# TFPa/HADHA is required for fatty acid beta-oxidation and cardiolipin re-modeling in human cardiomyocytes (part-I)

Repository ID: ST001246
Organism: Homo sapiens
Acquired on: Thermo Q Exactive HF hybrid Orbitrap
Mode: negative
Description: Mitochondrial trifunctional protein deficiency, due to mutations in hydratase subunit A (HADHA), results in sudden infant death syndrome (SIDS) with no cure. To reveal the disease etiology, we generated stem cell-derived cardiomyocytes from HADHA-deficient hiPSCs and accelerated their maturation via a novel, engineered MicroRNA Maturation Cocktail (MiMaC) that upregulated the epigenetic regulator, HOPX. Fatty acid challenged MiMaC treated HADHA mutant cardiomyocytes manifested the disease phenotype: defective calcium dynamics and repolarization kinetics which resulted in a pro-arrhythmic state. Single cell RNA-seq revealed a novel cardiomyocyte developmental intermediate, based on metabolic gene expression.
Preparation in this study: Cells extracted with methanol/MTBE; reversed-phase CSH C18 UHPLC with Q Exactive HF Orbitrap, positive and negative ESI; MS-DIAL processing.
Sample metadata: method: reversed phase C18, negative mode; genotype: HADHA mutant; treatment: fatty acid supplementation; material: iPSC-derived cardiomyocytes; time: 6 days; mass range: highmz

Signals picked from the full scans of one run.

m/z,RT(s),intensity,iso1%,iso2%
1239.8403,307,1.8e4,73,50
1640.0890,307,1.8e4,-,-
1441.0183,307,1.6e4,77,39
1264.8647,307,1.6e4,93,46
1679.1177,307,1.6e4,-,-
1419.0682,307,1.6e4,101,-
1689.1271,307,1.6e4,-,-
1552.0440,307,2.8e4,-,-
1793.2357,308,2.1e4,66,36
1592.0835,308,3.2e4,90,-
1553.0481,308,4.5e4,-,-
1716.1866,308,2.0e4,116,-
1684.1093,308,1.6e4,-,-
1602.1140,308,8.8e4,-,-
1630.1463,308,8.5e4,77,-
1642.1906,308,5.9e4,116,-
1465.0474,308,4.8e4,-,-
1615.1174,308,3.8e4,-,-
1703.1681,308,3.4e4,-,-
1792.2320,308,2.5e4,-,-
1688.1216,308,1.7e4,-,-
1529.0308,308,2.0e4,-,-
1555.0723,309,6.2e4,-,-
1632.1438,309,6.1e4,66,-
1648.1714,309,6.0e4,-,-
1644.1816,309,3.0e4,-,-
1528.0323,309,1.8e4,-,-
1712.1551,309,1.6e4,-,-
1728.1804,309,2.3e4,100,71
1616.0804,309,2.3e4,-,-
1660.1952,309,1.0e5,106,67
1639.1820,309,9.7e4,57,-
1646.1758,309,7.9e4,90,-
1554.0688,309,7.7e4,-,-
1649.1706,309,4.4e4,-,-
1720.1790,309,3.4e4,-,-
1537.1140,310,2.0e4,-,-
1734.1941,310,1.7e4,107,95
1746.1914,310,1.8e4,-,-
1591.1157,310,1.6e4,-,-
